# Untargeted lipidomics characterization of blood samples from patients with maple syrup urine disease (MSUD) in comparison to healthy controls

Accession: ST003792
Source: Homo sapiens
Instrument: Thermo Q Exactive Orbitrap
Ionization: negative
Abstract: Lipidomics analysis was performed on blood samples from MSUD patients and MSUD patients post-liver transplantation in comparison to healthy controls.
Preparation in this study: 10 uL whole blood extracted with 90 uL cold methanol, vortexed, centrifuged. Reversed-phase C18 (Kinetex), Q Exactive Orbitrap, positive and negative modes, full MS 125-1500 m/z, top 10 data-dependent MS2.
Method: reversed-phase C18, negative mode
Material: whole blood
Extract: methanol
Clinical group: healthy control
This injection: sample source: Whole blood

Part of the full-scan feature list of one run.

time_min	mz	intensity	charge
0.23	131.034	1.5e5	-
0.25	229.059	2.4e5	-
0.27	243.039	2.4e5	-
0.27	396.909	2.1e5	-
0.27	576.908	2.0e5	-
0.27	656.914	1.5e5	-
0.27	682.790	1.2e5	-
0.27	414.899	1.2e5	-
0.29	278.987	2.6e5	-
0.29	458.967	2.6e5	-
0.29	804.812	2.6e5	-
0.29	868.842	2.5e5	-
0.29	556.944	2.5e5	-
0.29	870.840	2.4e5	-
0.29	826.775	2.3e5	-
0.29	674.887	2.3e5	-
0.29	383.208	2.2e5	-
0.29	728.797	2.2e5	-
0.29	810.801	2.0e5	-
0.29	894.885	2.0e5	-
0.29	624.831	2.0e5	-
0.29	886.815	1.9e5	-
0.29	466.870	1.9e5	-
0.29	720.809	1.9e5	-
0.29	158.969	1.7e5	-
0.29	510.860	1.7e5	-
0.29	966.819	1.7e5	-
0.29	494.886	1.7e5	-
0.29	368.893	1.6e5	-
0.29	127.000	1.5e5	-
0.29	428.857	1.5e5	-
0.29	648.793	1.5e5	-
0.29	754.891	1.4e5	-
0.29	722.808	1.4e5	-
0.29	852.867	1.3e5	-
0.29	181.009	1.2e5	-
0.29	224.978	1.2e5	-
0.29	564.848	1.2e5	-
0.29	594.881	1.2e5	-
0.29	610.855	1.1e5	-
